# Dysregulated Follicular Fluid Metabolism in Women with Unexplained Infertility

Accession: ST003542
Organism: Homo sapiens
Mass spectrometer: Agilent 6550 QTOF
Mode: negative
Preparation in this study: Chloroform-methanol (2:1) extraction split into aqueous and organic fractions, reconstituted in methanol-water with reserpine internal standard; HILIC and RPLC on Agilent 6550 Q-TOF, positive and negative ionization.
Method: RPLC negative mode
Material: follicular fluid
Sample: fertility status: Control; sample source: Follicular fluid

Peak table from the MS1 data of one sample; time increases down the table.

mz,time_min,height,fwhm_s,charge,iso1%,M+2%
126.9024,4.55,3.6e2,24,-,-,-
217.0287,4.55,3.4e2,7,-,-,-
108.9006,4.55,3.3e2,15,-,-,-
396.1182,4.55,3.0e2,11,-,-,-
300.9902,4.59,7.2e2,12,-,-,-
162.0155,4.59,6.6e2,15,-,-,-
296.9947,4.59,6.5e2,33,-,-,-
382.9953,4.59,6.5e2,34,-,-,-
166.9921,4.59,6.3e2,13,-,-,-
207.1004,4.59,6.3e2,18,-,-,-
406.9946,4.59,4.9e2,15,-,-,-
151.8725,4.59,3.7e2,13,-,-,-
348.8865,4.59,3.6e2,40,-,-,-
390.9964,4.61,7.9e2,20,-,-,-
302.9888,4.61,7.6e2,19,-,-,-
374.9858,4.61,6.0e2,14,-,-,-
190.8896,4.61,5.7e2,37,-,-,-
599.1434,4.61,5.3e2,26,-,-,-
207.0037,4.61,4.2e2,15,-,-,-
263.8488,4.61,3.5e2,18,-,-,-
541.2603,4.65,3.1e3,22,-,-,-
269.1363,4.65,1.0e3,20,-,-,-
173.8399,4.65,1.0e3,12,-,-,-
178.9917,4.65,6.6e2,38,-,-,-
599.2196,4.65,5.5e2,20,-,-,-
204.8241,4.65,4.3e2,29,-,-,-
187.0015,4.66,1.3e3,53,-,-,-
193.0855,4.66,8.1e2,50,-,-,-
207.8297,4.66,7.2e2,15,-,-,-
306.9931,4.66,6.9e2,34,-,-,-
196.9855,4.66,4.4e2,23,-,-,-
164.9264,4.66,3.9e2,7,-,-,-
254.9373,4.66,3.8e2,17,-,-,-
165.0168,4.66,3.6e2,18,-,-,-
330.9859,4.68,9.0e2,11,-,-,-
407.2054,4.68,8.4e2,16,-,-,-
358.9941,4.68,7.7e2,7,-,-,-
224.9934,4.68,6.4e2,33,-,-,-
433.0052,4.68,5.8e2,18,-,-,-
152.9962,4.68,5.6e2,27,-,-,-
274.9881,4.68,5.0e2,19,-,-,-
194.0819,4.68,4.8e2,24,-,-,-
416.9963,4.68,4.8e2,15,-,-,-
222.9815,4.68,4.6e2,15,-,-,-
461.0001,4.68,4.4e2,6,-,-,-
377.0850,4.68,4.0e2,19,-,-,-
210.8406,4.68,3.8e2,16,-,-,-
261.8116,4.68,3.4e2,13,-,-,-
147.0063,4.68,2.7e2,16,-,-,-
401.1897,4.70,2.4e3,16,-,-,-
242.0764,4.70,9.5e2,96,-,-,-
542.2654,4.70,9.2e2,24,-,-,-
128.9953,4.70,6.2e2,14,-,-,-
328.9919,4.70,5.8e2,7,-,-,-
234.9975,4.70,5.6e2,14,-,-,-
431.2005,4.70,4.2e2,6,-,-,-
168.9502,4.70,4.0e2,7,-,-,-
310.9937,4.73,7.6e2,18,-,-,-
373.0017,4.73,7.1e2,29,-,-,-
290.9850,4.73,6.0e2,17,-,-,-
248.9882,4.73,5.7e2,12,-,-,-
183.1368,4.73,5.7e2,29,-,-,-
258.8170,4.73,5.6e2,41,-,-,-
299.1004,4.73,5.1e2,8,-,-,-
415.1672,4.73,4.7e2,11,-,-,-
463.0115,4.73,4.5e2,27,-,-,-
470.9959,4.73,4.3e2,7,-,-,-
539.2424,4.73,4.2e2,24,-,-,-
238.9902,4.73,3.9e2,10,-,-,-
282.9803,4.77,8.5e2,9,-,-,-
339.1623,4.77,8.0e2,10,-,-,-
284.9894,4.77,6.5e2,10,-,-,-
188.1095,4.77,5.6e2,11,-,-,-
429.0006,4.77,5.1e2,12,-,-,-
209.0027,4.77,4.1e2,26,-,-,-
230.8578,4.77,4.0e2,9,-,-,-
178.8350,4.77,3.4e2,8,-,-,-
260.7791,4.77,3.3e2,11,-,-,-
258.7628,4.77,2.6e2,13,-,-,-
255.1105,4.78,3.7e3,22,1,19,-
629.1504,4.78,1.0e3,25,1,37,-
286.9908,4.78,9.8e2,47,-,-,-
346.8893,4.78,7.9e2,43,-,-,-
314.9909,4.78,6.9e2,21,-,-,-
367.1060,4.78,6.2e2,11,-,-,-
417.0038,4.78,6.0e2,7,-,-,-
559.1811,4.78,5.3e2,20,-,-,-
452.9972,4.78,5.1e2,11,-,-,-
429.1874,4.78,4.3e2,31,-,-,-
475.0008,4.78,4.0e2,9,-,-,-
519.0053,4.78,3.1e2,11,-,-,-
293.1724,4.80,1.7e3,6,-,-,-
331.1276,4.80,8.6e2,38,-,-,-
423.0003,4.80,8.1e2,40,-,-,-
270.9813,4.80,6.7e2,18,-,-,-
250.9909,4.80,5.2e2,9,-,-,-
266.8010,4.80,4.6e2,33,-,-,-
375.1155,4.80,4.5e2,14,-,-,-
174.9994,4.80,4.4e2,13,-,-,-
229.0521,4.80,4.0e2,25,-,-,-
140.9511,4.80,3.7e2,17,-,-,-
135.8928,4.83,1.1e3,42,-,-,-
338.9935,4.83,8.7e2,36,-,-,-
240.9889,4.83,7.8e2,43,-,-,-
264.9904,4.83,7.6e2,17,-,-,-
543.2748,4.83,6.5e2,28,-,-,-
410.9938,4.83,6.4e2,27,-,-,-
217.8477,4.83,5.8e2,12,-,-,-
208.9020,4.83,4.5e2,24,-,-,-
285.1201,4.83,4.4e2,9,-,-,-
403.1482,4.83,4.4e2,12,-,-,-
513.0041,4.83,3.5e2,15,-,-,-
320.9905,4.85,7.8e2,17,-,-,-
308.9957,4.85,7.5e2,17,-,-,-
432.9924,4.85,7.4e2,27,-,-,-
288.9879,4.85,6.5e2,8,-,-,-
430.9909,4.85,6.0e2,14,-,-,-
194.9878,4.85,5.2e2,50,-,-,-
253.8253,4.85,4.6e2,38,-,-,-
345.1412,4.87,1.3e3,17,-,-,-
313.1131,4.87,1.1e3,12,-,-,-
330.9820,4.87,1.1e3,7,-,-,-
501.0661,4.87,8.6e2,24,-,-,-
408.9870,4.87,8.2e2,18,-,-,-
344.9905,4.87,7.7e2,12,-,-,-
186.8699,4.87,7.2e2,10,-,-,-
398.9971,4.87,6.5e2,12,-,-,-
162.9994,4.87,6.4e2,38,-,-,-
118.0280,4.87,5.9e2,80,-,-,-
433.2053,4.87,5.2e2,22,-,-,-
401.1941,4.88,2.7e3,48,-,-,-
220.8467,4.88,1.2e3,69,-,-,-
268.9947,4.88,8.6e2,11,-,-,-
415.0020,4.88,8.3e2,25,-,-,-
322.9930,4.88,8.2e2,18,-,-,-
181.8367,4.88,6.3e2,28,-,-,-
222.9980,4.88,5.8e2,55,-,-,-
562.2017,4.88,5.4e2,34,-,-,-
156.9502,4.88,4.8e2,23,-,-,-
477.0046,4.88,4.7e2,31,-,-,-
200.9966,4.88,4.5e2,37,-,-,-
527.2795,4.88,4.3e2,12,-,-,-
331.9579,4.88,3.3e2,9,-,-,-
306.9946,4.92,8.1e2,9,-,-,-
191.0152,4.92,7.5e2,20,-,-,-
138.9196,4.92,6.8e2,63,-,-,-
337.1397,4.92,6.1e2,20,-,-,-
526.2675,4.92,6.1e2,14,-,-,-
262.9951,4.92,5.8e2,14,-,-,-
154.9479,4.92,4.8e2,16,-,-,-
128.0341,4.92,4.1e2,23,-,-,-
423.1659,4.92,4.0e2,7,-,-,-
212.8927,4.92,3.8e2,15,-,-,-
443.1113,4.94,2.1e3,47,-,-,-
222.8470,4.94,8.7e2,105,-,-,-
334.9935,4.94,8.6e2,31,-,-,-
220.1445,4.94,8.3e2,33,-,-,-
202.9959,4.94,6.5e2,13,-,-,-
467.0033,4.94,6.0e2,7,-,-,-
477.2297,4.94,5.9e2,11,-,-,-
427.1844,4.94,5.2e2,5,-,-,-
513.0174,4.94,5.2e2,14,-,-,-
142.9923,4.94,4.1e2,28,-,-,-
424.9875,4.95,8.1e2,11,-,-,-
131.8882,4.95,7.9e2,51,-,-,-
406.9999,4.95,7.6e2,22,-,-,-
412.9972,4.95,6.5e2,11,-,-,-
256.8203,4.95,5.8e2,47,-,-,-
194.0775,4.95,5.4e2,12,-,-,-
145.0602,4.95,5.2e2,31,-,-,-
200.9191,4.95,4.5e2,17,-,-,-
211.0205,4.97,2.2e3,53,-,-,-
525.2635,4.97,2.1e3,22,-,-,-
481.2380,4.97,1.7e3,54,1,43,-
336.9910,4.97,1.2e3,28,-,-,-
345.1439,4.97,1.2e3,13,-,-,-
236.1010,4.97,1.1e3,35,-,-,-
229.1417,4.97,1.0e3,36,-,-,-
122.8923,4.97,9.2e2,114,-,-,-
527.2720,4.97,4.3e2,10,-,-,-
226.9886,4.97,4.0e2,11,-,-,-
155.8636,4.99,3.0e3,270,-,-,-
368.9948,4.99,8.3e2,23,-,-,-
170.9864,4.99,7.9e2,74,-,-,-
169.0125,4.99,6.9e2,9,-,-,-
190.9931,4.99,6.0e2,31,-,-,-
445.1884,4.99,5.3e2,23,-,-,-
487.0079,4.99,5.2e2,13,-,-,-
224.8456,4.99,5.0e2,13,-,-,-
209.8313,4.99,5.0e2,62,-,-,-
387.1762,5.03,3.5e3,35,1,25,-
163.8383,5.03,1.6e3,117,-,-,-
563.1743,5.03,1.5e3,19,-,-,-
184.8755,5.03,1.4e3,103,-,-,-
400.1812,5.03,1.4e3,13,-,-,-
280.9807,5.03,1.1e3,8,-,-,-
329.1700,5.03,1.0e3,16,-,-,-
409.0835,5.03,8.0e2,11,-,-,-
420.9928,5.03,7.1e2,14,-,-,-
472.9973,5.03,6.5e2,9,-,-,-
215.0310,5.03,6.1e2,25,-,-,-
693.3182,5.03,5.9e2,16,-,-,-
276.9872,5.03,5.7e2,11,-,-,-
671.3394,5.04,2.8e3,15,1,43,-
132.8855,5.04,1.7e3,41,-,-,-
358.9887,5.04,8.5e2,17,-,-,-
244.9825,5.04,8.2e2,11,-,-,-
366.9983,5.04,7.5e2,31,-,-,-
246.9953,5.04,7.0e2,23,-,-,-
175.8382,5.04,7.0e2,30,-,-,-
262.7798,5.04,6.4e2,36,-,-,-
463.0068,5.04,5.8e2,9,-,-,-
164.9955,5.04,5.6e2,17,-,-,-
417.1894,5.04,4.6e2,10,-,-,-
512.9889,5.04,4.5e2,12,-,-,-
533.0076,5.04,3.6e2,12,-,-,-
209.1519,5.06,3.3e3,21,-,-,-
443.1061,5.06,2.5e3,20,1,33,-
167.0181,5.06,1.6e3,85,-,-,-
150.8598,5.06,1.1e3,68,-,-,-
257.1728,5.06,1.1e3,26,-,-,-
344.9954,5.06,9.6e2,17,-,-,-
320.9848,5.06,8.5e2,10,-,-,-
352.9827,5.06,8.3e2,11,-,-,-
222.8437,5.06,7.5e2,16,-,-,-
392.9880,5.06,6.9e2,21,-,-,-
143.8646,5.06,6.7e2,47,-,-,-
217.8485,5.06,6.6e2,29,-,-,-
270.9057,5.06,5.9e2,19,-,-,-
168.8341,5.08,1.6e3,73,-,-,-
442.1121,5.08,1.2e3,34,-,-,-
213.1479,5.08,8.2e2,30,-,-,-
281.1400,5.08,7.0e2,27,-,-,-
182.9866,5.08,5.9e2,51,-,-,-
206.9876,5.08,5.7e2,20,-,-,-
291.0052,5.08,5.5e2,13,-,-,-
204.8233,5.08,5.2e2,22,-,-,-
564.1768,5.08,4.4e2,13,-,-,-
345.2243,5.08,3.7e2,11,-,-,-
253.1402,5.12,2.5e3,24,-,-,-
589.2269,5.12,1.5e3,37,1,42,-
286.9913,5.12,1.0e3,13,-,-,-
372.9935,5.12,9.1e2,22,-,-,-
262.9915,5.12,7.4e2,32,-,-,-
226.9935,5.12,6.6e2,39,-,-,-
146.9869,5.12,6.0e2,11,-,-,-
132.9905,5.12,5.5e2,37,-,-,-
130.9883,5.12,5.3e2,13,-,-,-
355.1544,5.16,2.4e3,52,-,-,-
313.1152,5.16,2.3e3,34,-,-,-
415.1841,5.16,1.2e3,38,-,-,-
350.9922,5.16,1.1e3,45,-,-,-
475.9982,5.16,1.1e3,24,-,-,-
411.0781,5.16,9.5e2,20,-,-,-
410.9903,5.16,8.1e2,10,-,-,-
352.0834,5.16,7.9e2,27,-,-,-
288.9874,5.16,7.6e2,13,-,-,-
331.1231,5.16,7.3e2,16,-,-,-
457.0045,5.16,7.1e2,20,-,-,-
218.9856,5.16,6.9e2,23,-,-,-
232.9837,5.16,6.8e2,57,-,-,-
314.8796,5.16,6.7e2,28,-,-,-
263.8495,5.16,6.4e2,24,-,-,-
439.0979,5.16,5.0e2,9,-,-,-
557.0222,5.16,4.9e2,33,-,-,-
242.1728,5.17,1.8e3,24,-,-,-
303.1572,5.17,1.1e3,15,-,-,-
328.9997,5.17,1.0e3,16,-,-,-
314.9857,5.17,9.9e2,34,-,-,-
432.9973,5.17,8.4e2,13,-,-,-
260.9937,5.17,7.8e2,25,-,-,-
192.8866,5.17,7.6e2,58,-,-,-
434.0039,5.17,7.1e2,39,-,-,-
258.9932,5.17,6.8e2,10,-,-,-
377.0827,5.17,5.7e2,22,-,-,-
479.9939,5.17,5.2e2,24,-,-,-
459.1472,5.17,3.7e2,15,-,-,-
198.9520,5.20,1.8e3,63,-,-,-
477.9949,5.20,1.3e3,16,-,-,-
186.8730,5.20,9.9e2,163,-,-,-
431.0049,5.20,9.6e2,18,-,-,-
193.0103,5.20,8.7e2,49,-,-,-
290.9900,5.20,8.0e2,22,-,-,-
110.9069,5.20,6.9e2,61,-,-,-
387.0252,5.20,5.7e2,12,-,-,-
207.1366,5.20,4.8e2,28,-,-,-
176.9936,5.20,4.1e2,17,-,-,-
329.1271,5.24,1.4e3,25,-,-,-
455.0075,5.24,1.2e3,29,-,-,-
317.0023,5.24,8.7e2,15,-,-,-
402.1987,5.24,7.6e2,45,-,-,-
507.0177,5.24,4.9e2,13,-,-,-
539.2436,5.28,2.4e3,28,1,33,-
409.0804,5.28,1.1e3,24,-,-,-
310.9878,5.28,9.7e2,27,-,-,-
136.8629,5.28,8.4e2,20,-,-,-
222.9960,5.28,7.4e2,25,-,-,-
168.9888,5.28,5.6e2,15,-,-,-
144.9907,5.28,5.4e2,38,-,-,-
727.3490,5.28,5.2e2,12,-,-,-
506.9908,5.28,5.2e2,18,-,-,-
357.1683,5.28,4.8e2,18,-,-,-
377.1521,5.28,4.8e2,11,-,-,-
402.9958,5.32,1.2e3,30,-,-,-
300.9949,5.32,1.2e3,42,-,-,-
306.9883,5.32,1.2e3,24,-,-,-
256.9868,5.32,7.6e2,36,-,-,-
190.9905,5.32,7.1e2,9,-,-,-
289.0071,5.32,7.1e2,20,-,-,-
317.1742,5.32,6.6e2,16,-,-,-
356.1586,5.32,6.0e2,24,-,-,-
322.0346,5.32,5.8e2,20,-,-,-
629.1159,5.32,5.4e2,20,-,-,-
211.0178,5.35,1.9e3,21,-,-,-
330.9829,5.35,1.8e3,34,-,-,-
352.1209,5.35,1.6e3,12,-,-,-
541.2587,5.35,1.3e3,13,-,-,-
443.2074,5.35,1.2e3,62,-,-,-
159.8433,5.35,1.1e3,44,-,-,-
326.9873,5.35,1.1e3,47,-,-,-
282.9993,5.35,8.8e2,28,-,-,-
507.2476,5.35,8.8e2,15,-,-,-
503.0065,5.35,7.6e2,24,-,-,-
159.8575,5.35,7.1e2,25,-,-,-
156.9547,5.35,6.8e2,36,-,-,-
511.2502,5.35,5.7e2,22,-,-,-
260.7844,5.35,4.5e2,16,-,-,-
324.9893,5.37,1.9e3,82,-,-,-
360.9915,5.37,1.1e3,7,-,-,-
143.8854,5.37,1.0e3,51,-,-,-
353.1253,5.37,1.0e3,27,-,-,-
466.9988,5.37,9.8e2,25,-,-,-
241.1433,5.37,9.1e2,41,-,-,-
188.9962,5.37,6.7e2,33,-,-,-
206.9910,5.37,6.4e2,16,-,-,-
437.0114,5.39,1.3e3,37,-,-,-
338.9933,5.39,1.3e3,39,-,-,-
150.8596,5.39,9.7e2,20,-,-,-
432.0065,5.39,9.7e2,26,-,-,-
276.9902,5.39,8.1e2,22,-,-,-
198.9989,5.39,5.4e2,25,-,-,-
597.2063,5.39,5.1e2,9,-,-,-
215.0287,5.39,4.9e2,10,-,-,-
455.0024,5.42,1.2e3,12,-,-,-
429.1868,5.42,1.1e3,14,-,-,-
272.9933,5.42,1.1e3,37,-,-,-
332.9954,5.42,1.0e3,17,-,-,-
488.0858,5.42,7.6e2,8,-,-,-
377.9988,5.42,7.6e2,22,-,-,-
158.8914,5.42,7.0e2,61,-,-,-
280.0602,5.42,6.3e2,12,-,-,-
571.1452,5.42,6.2e2,39,-,-,-
561.0005,5.42,6.1e2,15,-,-,-
439.0926,5.42,5.6e2,17,-,-,-
358.9922,5.44,1.5e3,59,-,-,-
278.9833,5.44,1.3e3,33,-,-,-
451.0100,5.44,1.1e3,22,-,-,-
129.8916,5.44,6.1e2,10,-,-,-
346.8870,5.44,5.8e2,25,-,-,-
467.0866,5.44,5.6e2,8,-,-,-
169.0095,5.44,5.6e2,24,-,-,-
110.9032,5.44,5.4e2,17,-,-,-
523.0670,5.44,4.0e2,14,-,-,-
304.9838,5.48,1.9e3,62,-,-,-
423.0020,5.48,1.4e3,39,-,-,-
427.2153,5.48,1.3e3,9,-,-,-
334.9896,5.48,1.2e3,68,-,-,-
559.1827,5.48,1.1e3,39,-,-,-
444.9996,5.48,9.9e2,7,-,-,-
140.9162,5.48,5.9e2,21,-,-,-
465.1684,5.48,5.5e2,17,-,-,-
379.1186,5.52,2.7e3,35,1,36,-
827.4612,5.52,1.9e3,24,1,50,-
368.9937,5.52,1.7e3,30,-,-,-
365.1371,5.52,1.5e3,30,-,-,-
186.9981,5.52,9.5e2,26,-,-,-
194.9866,5.52,8.5e2,67,-,-,-
464.0783,5.52,8.4e2,38,-,-,-
542.0341,5.52,8.1e2,13,-,-,-
513.0074,5.52,7.6e2,27,-,-,-
140.9938,5.52,6.8e2,63,-,-,-
475.1935,5.52,5.7e2,30,-,-,-
181.8359,5.52,5.0e2,11,-,-,-
461.0772,5.54,2.4e3,54,-,-,-
462.1735,5.54,1.6e3,27,-,-,-
429.1919,5.54,1.5e3,54,-,-,-
157.8606,5.54,1.5e3,212,-,-,-
278.9880,5.54,1.4e3,41,-,-,-
499.0126,5.54,1.2e3,13,-,-,-
253.1370,5.54,9.6e2,24,-,-,-
465.0813,5.54,9.5e2,11,-,-,-
470.9975,5.54,8.8e2,41,-,-,-
511.0100,5.54,8.4e2,17,-,-,-
431.2073,5.54,8.0e2,54,-,-,-
531.0080,5.54,7.5e2,30,-,-,-
551.0106,5.54,7.1e2,27,-,-,-
528.2165,5.54,6.5e2,21,-,-,-
194.8900,5.54,5.5e2,23,-,-,-
310.8358,5.54,5.5e2,13,-,-,-
309.1672,5.57,2.1e3,57,-,-,-
